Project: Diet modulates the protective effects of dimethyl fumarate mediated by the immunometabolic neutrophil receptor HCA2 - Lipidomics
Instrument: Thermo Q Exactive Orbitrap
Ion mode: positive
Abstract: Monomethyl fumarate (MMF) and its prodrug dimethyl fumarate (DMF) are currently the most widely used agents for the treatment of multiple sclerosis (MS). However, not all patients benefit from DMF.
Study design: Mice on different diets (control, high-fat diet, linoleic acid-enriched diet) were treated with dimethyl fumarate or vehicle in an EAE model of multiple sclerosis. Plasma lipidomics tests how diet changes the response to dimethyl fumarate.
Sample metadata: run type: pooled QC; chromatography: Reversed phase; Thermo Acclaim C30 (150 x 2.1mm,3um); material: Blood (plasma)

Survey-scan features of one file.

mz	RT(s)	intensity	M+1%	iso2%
2326.7361	634	1.8e6	-	-
1531.1536	638	7.5e6	157	-
1151.3629	638	6.2e6	138	-
2314.7254	638	3.5e6	-	-
2328.2348	638	3.2e6	292	-
1576.6415	638	2.9e6	-	-
771.5739	638	2.4e6	103	-
1561.1269	638	2.2e6	89	-
1559.1850	638	2.1e6	-	-
1584.6357	638	1.7e6	136	-
2318.7393	638	1.7e6	-	-
783.0642	638	1.6e6	-	-
2327.7318	641	5.4e6	171	98
1175.3619	641	4.7e6	123	-
1555.1509	641	4.7e6	199	-
1948.9480	641	4.6e6	-	-
1949.4499	641	3.6e6	-	-
1611.1322	641	3.3e6	157	-
2350.7258	641	1.8e6	-	-
1590.6517	641	1.4e6	-	-
1982.9367	641	1.3e6	-	-
783.6375	644	9.2e6	35	-
1580.6590	644	5.7e6	124	-
1961.4500	644	5.7e6	69	-
1972.9481	644	5.4e6	-	-
1568.6602	644	5.4e6	-	-
1593.6649	644	5.4e6	-	-
2354.7501	644	3.7e6	68	-
2403.2591	648	6.9e6	75	-
1606.1761	648	5.6e6	172	-
1998.9629	648	5.3e6	-	-
1212.8727	648	5.2e6	-	-
2401.7523	648	3.8e6	-	-
1575.1999	648	3.1e6	-	-
793.5561	648	3.1e6	-	-
1997.4614	648	2.5e6	194	-
2009.9658	648	2.0e6	205	-
2032.4626	648	1.8e6	-	-
2032.9580	648	1.6e6	-	-
2022.9658	651	8.7e6	100	106
2022.4633	651	8.4e6	116	-
2451.7665	651	8.3e6	-	-
1617.6695	651	6.0e6	87	-
2000.9797	651	5.5e6	-	-
757.6248	651	4.8e6	-	-
2013.9939	651	3.7e6	-	-
2426.7546	651	3.6e6	230	-
2455.7801	651	3.6e6	-	-
2439.7616	651	3.1e6	229	-
819.5835	651	2.9e6	57	-
2014.4868	651	2.7e6	-	-
2419.2801	651	2.4e6	-	-
1636.1564	651	2.1e6	-	-
2422.7538	651	2.0e6	-	-
2044.4603	651	1.8e6	102	-
2435.7455	651	1.3e6	-	-
1651.1567	651	1.3e6	-	-
2046.9754	654	5.8e6	220	-
1647.6550	654	3.9e6	66	-
2034.9695	654	2.6e6	225	-
2486.7629	654	1.8e6	-	-
2044.9633	654	1.8e6	91	-
2069.4705	654	1.6e6	90	-
2461.2506	654	1.5e6	-	-
2462.7655	654	1.2e6	-	-
2082.4747	658	4.7e6	-	-
2081.9716	658	4.4e6	-	-
1676.6685	658	4.2e6	-	-
1710.1654	658	3.3e6	140	-
1212.3721	658	3.2e6	-	-
848.5526	658	2.8e6	-	-
822.0878	658	2.7e6	-	-
2057.4648	658	2.4e6	-	-
1228.3931	658	1.9e6	-	-
2069.9625	658	1.7e6	-	-
2054.9547	658	1.1e6	-	-
796.6179	661	4.4e6	-	-
1225.3770	661	4.0e6	156	-
1686.1621	661	1.1e6	-	-
2404.7706	664	9.1e6	122	-
1607.6791	664	8.4e6	61	-
1214.8887	664	5.4e6	26	-
1213.3757	664	5.0e6	126	-
634.5402	664	3.2e6	-	-
1697.1538	664	3.0e6	-	-
748.5866	664	2.9e6	-	-
718.5365	664	2.6e6	-	-
2033.4605	664	1.7e6	-	-
1675.1686	667	8.9e6	109	60
786.7200	667	7.6e6	41	-
2394.7822	667	5.6e6	51	-
2384.7779	667	3.0e6	-	-
2776.5645	667	2.4e6	-	-
2461.7611	667	2.0e6	-	-
1611.1570	667	1.6e6	-	-
2410.7649	667	1.6e6	-	-
2360.7935	670	9.1e6	-	-
1975.9787	670	8.7e6	181	-
2774.5717	670	7.9e6	-	-
1964.9918	670	5.3e6	301	-
1572.9843	670	5.1e6	-	-
1572.4087	670	4.4e6	102	-
2378.2619	670	3.9e6	-	-
2378.7769	670	3.1e6	-	-
1985.4668	670	2.8e6	-	-
1203.8890	670	2.3e6	-	-
393.0427	670	2.3e6	-	-
393.2935	670	2.2e6	-	-
2367.7621	670	2.1e6	155	-
2410.2580	670	1.6e6	-	-
1583.1855	673	8.9e6	211	-
2774.0679	673	8.5e6	68	-
1599.6500	673	6.1e6	-	-
786.4822	673	5.5e6	63	-
2372.7668	673	4.1e6	-	-
1592.1693	673	1.8e6	-	-
744.5506	673	1.6e6	-	-
1857.3718	673	1.4e6	-	-
2413.7479	673	9.8e5	-	-
1190.3912	676	8.1e6	119	-
797.5926	676	3.9e6	103	-
2020.9650	676	2.5e6	169	-
2448.7577	676	1.9e6	-	-
1604.1934	676	1.6e6	91	-
818.6031	680	7.9e6	53	-
1577.1247	680	5.2e6	57	-
1628.1687	680	3.0e6	159	-
2017.4502	680	2.0e6	-	-
1581.1631	680	1.8e6	-	-
2029.4558	680	1.4e6	-	-
1638.1639	680	1.0e6	-	-
1626.1680	680	9.0e5	-	-
798.5994	682	9.0e6	41	-
605.5505	682	6.6e6	40	-
1662.1623	682	4.8e6	111	50
809.0851	682	3.5e6	26	-
1235.3757	682	3.0e6	137	-
637.5542	682	2.6e6	56	-
882.6033	682	2.1e6	50	-
1230.8632	682	2.1e6	-	-
790.5309	682	2.0e6	-	-
1214.3834	682	1.9e6	67	-
1269.3636	682	1.6e6	108	-
1468.8892	682	1.6e6	-	-
1674.1626	682	1.6e6	-	-
1623.6578	682	1.4e6	96	-
1600.1180	682	1.4e6	-	-
1644.1670	682	1.3e6	128	-
1188.8774	682	1.0e6	-	-
735.5701	682	9.4e5	-	-
1636.1589	682	8.3e5	-	-
1619.6706	682	8.0e5	-	-
824.5567	686	4.0e6	53	21
820.5814	686	1.1e6	-	-
845.6496	686	1.1e6	-	-
1730.1480	686	6.7e5	143	108
840.5864	686	6.7e5	-	-
1679.1455	686	5.8e5	-	-
832.5812	689	8.5e6	-	-
848.6165	689	8.4e6	54	14
944.5583	689	3.0e6	44	-
893.5602	689	1.8e6	58	-
866.5388	689	1.7e6	63	42
831.6373	689	1.5e6	-	-
827.5896	689	1.5e6	42	-
890.5879	689	1.3e6	-	-
1012.5447	689	1.3e6	55	-
870.5983	689	1.1e6	-	-
771.6426	689	5.9e5	67	-
807.5735	689	5.8e5	-	-
900.5726	692	1.2e6	62	-
870.6607	692	8.6e5	-	-
958.5692	692	3.5e5	-	-
718.5748	696	6.4e6	47	-
748.5862	696	5.5e6	48	-
835.6657	696	2.2e6	-	-
745.6231	696	1.8e6	48	-
740.5556	696	1.2e6	-	-
780.5517	696	7.6e5	64	-
825.6192	699	4.8e6	-	-
766.5368	699	3.3e6	-	-
844.6184	699	3.2e6	37	-
1530.1471	699	1.9e6	-	-
752.5606	699	1.8e6	-	-
884.6149	699	1.6e6	60	-
1442.8741	699	8.0e5	68	-
792.5878	699	7.0e5	-	-
1226.3863	699	6.7e5	228	-
773.5880	699	3.1e5	-	-
926.5860	701	8.9e6	57	18
1622.2073	701	8.9e6	90	-
1694.2070	701	6.8e6	103	63
1644.1915	701	6.5e6	108	-
770.6066	701	5.4e6	49	-
796.5836	701	5.2e6	-	-
1620.1909	701	4.9e6	104	-
1580.1599	701	3.3e6	95	63
874.5716	701	2.3e6	56	-
1556.1650	701	2.1e6	99	-
1251.8987	701	1.9e6	216	-
